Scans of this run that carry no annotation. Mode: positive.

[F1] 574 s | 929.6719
117.0905 185
157.1217 113
331.2293 122
389.2495 175
445.2876 156
447.3003 148
505.3348 175
561.3618 108
563.3765 312
621.4152 349
622.4153 185
679.4636 340
680.4700 221
737.5056 294
738.5049 166
792.5997 499
793.5990 227
795.5460 346
796.5406 120
853.5825 224
911.6340 237
926.6873 160
927.5712 111
927.6553 171
927.7083 218
928.1382 119
929.6720 999

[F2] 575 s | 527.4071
90.9764 33
120.9871 18
133.1038 23
150.0865 22
158.9537 41
179.1427 17
184.8850 86
193.1213 17
209.1394 19
215.1050 145
217.1203 18
223.1514 20
226.9506 173
234.1550 23
243.1340 61
256.9634 36
270.2727 18
320.8606 88
344.3314 28
371.3293 20
388.8865 24
453.1744 19
455.1553 19
456.8213 25
458.5294 19
468.3077 21
510.3900 22
524.3357 72
524.3982 62
524.7716 30
524.8243 86
525.3257 54
525.3698 28
525.4166 25
525.8611 37
527.4084 999

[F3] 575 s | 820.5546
142.9399 24
176.1105 29
226.9670 40
235.1344 24
264.1793 23
276.9994 28
362.9193 28
453.3878 27
475.2267 32
514.5488 27
651.4958 23
686.4434 25
718.9961 24
765.1923 28
769.0460 65
769.5437 26
771.5135 24
776.5350 24
787.0244 27
797.5565 66
798.0573 28
798.8669 27
802.0241 24
816.5501 43
816.6299 38
817.5047 41
817.5730 67
817.6246 50
817.6627 52
818.0731 115
818.5331 24
818.5701 58
818.6842 39
818.7278 32
818.8221 29
820.5563 999

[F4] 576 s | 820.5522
226.9554 100
326.8867 33
337.0747 42
337.1033 133
409.2475 37
487.3177 32
513.2965 30
527.3428 34
757.5576 37
764.1829 57
764.8425 30
764.8780 61
770.0270 31
785.5070 35
785.9954 35
786.0492 33
797.5447 87
798.0345 47
798.0659 58
798.5611 31
802.5383 40
816.4729 36
816.6063 83
816.6796 67
817.0268 41
817.0845 35
817.5370 43
817.5748 47
817.6238 94
817.7682 30
818.0939 94
818.2678 40
818.5702 56
818.6155 40
820.5555 999

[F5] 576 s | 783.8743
226.9477 43
227.1210 25
337.1004 54
344.9057 27
380.2402 32
402.9190 26
409.2650 24
486.3448 26
497.3227 28
501.2768 32
545.3802 39
711.0052 22
760.8031 23
764.1992 78
764.5322 43
764.8579 45
780.3994 23
780.5511 29
780.5912 40
781.5423 111
782.2167 50
783.8709 999

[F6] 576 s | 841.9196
158.9597 27
207.0936 24
226.9538 117
362.9268 27
365.1434 21
389.2504 43
430.8978 23
447.3038 24
555.3399 21
612.4201 21
612.9526 26
702.8637 21
772.0173 20
783.1837 24
783.8724 31
784.5488 31
795.5517 20
820.5513 23
825.5709 20
831.2509 23
837.6110 35
839.5814 31
839.6296 31
839.6767 22
839.9313 47
840.1356 26
840.2641 83
841.9160 999

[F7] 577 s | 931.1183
87.0445 26
226.9521 29
273.1868 26
331.2322 25
447.2967 27
505.3281 45
563.3798 26
621.4107 28
678.4518 20
679.4642 28
737.4977 39
792.6034 40
793.6195 23
794.5881 24
795.5617 27
796.5643 22
853.5873 27
854.5788 33
902.0995 30
907.6155 53
908.1236 69
908.6129 42
912.6421 26
928.1419 57
928.6434 86
928.9698 21
929.1614 165
929.4947 30
931.1226 999

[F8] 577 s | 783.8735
226.9522 31
305.8703 39
312.2194 35
313.2041 29
501.2840 42
764.1861 74
764.5249 38
764.8451 40
765.2134 55
778.4748 39
778.5513 36
779.6224 33
780.5321 44
781.3592 44
781.4656 55
781.5526 130
781.5966 115
781.8894 89
782.0366 49
782.2214 96
783.8709 999

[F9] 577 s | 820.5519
89.0594 29
90.9818 25
157.1246 45
158.9664 39
163.0805 22
211.0933 23
216.9242 33
226.9479 58
235.1680 37
243.9481 24
255.1737 37
337.1063 80
338.1140 25
365.1395 23
403.2282 23
409.3663 27
430.9082 24
447.8940 26
487.2997 23
494.5115 31
505.4244 24
641.4238 23
651.4885 53
652.4984 26
683.4880 31
764.8734 28
780.4921 23
797.5565 87
816.5485 74
816.6514 31
817.0677 28
817.6467 66
818.0692 37
818.5814 88
818.6293 55
820.5558 999

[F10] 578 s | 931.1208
87.0433 13
226.9513 19
447.2918 27
505.3362 29
563.3762 14
679.4527 18
737.5065 19
738.5088 15
792.5964 103
793.6052 40
794.6130 27
853.5934 15
854.5974 20
879.1078 19
902.1130 16
907.6177 80
908.1223 101
908.6184 57
911.6151 14
921.1574 14
927.6077 19
927.6532 29
927.7263 16
928.1496 63
928.6496 75
929.1652 143
931.1218 999

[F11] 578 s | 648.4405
101.0702 36
107.0888 23
164.9223 45
175.1277 31
310.8305 29
337.1028 434
338.1038 49
361.2326 69
389.2657 23
467.3071 27
563.3800 32
605.4400 32
628.7022 24
628.7596 243
629.0973 200
629.4328 114
630.1155 39
644.9065 28
645.4526 46
645.5042 108
645.5650 36
646.4363 57
646.5193 69
646.5719 32
646.7584 46
646.9283 79
648.4442 999

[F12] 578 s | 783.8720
87.0441 46
226.9567 30
365.1292 24
371.2394 41
501.2859 25
557.4002 28
612.4022 27
647.4452 34
650.8129 24
753.5240 27
763.0297 24
764.5252 71
764.8568 29
776.5549 31
779.5175 28
780.5135 24
780.5856 43
781.4535 25
781.5469 58
781.6239 30
781.8564 75
782.0411 24
782.2162 64
783.8711 999

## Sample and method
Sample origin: Homo sapiens
Acquired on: maXis
Material: feces
Study: Danone fermentation study
Tags: fecal, fermentation, fermented foods
Repository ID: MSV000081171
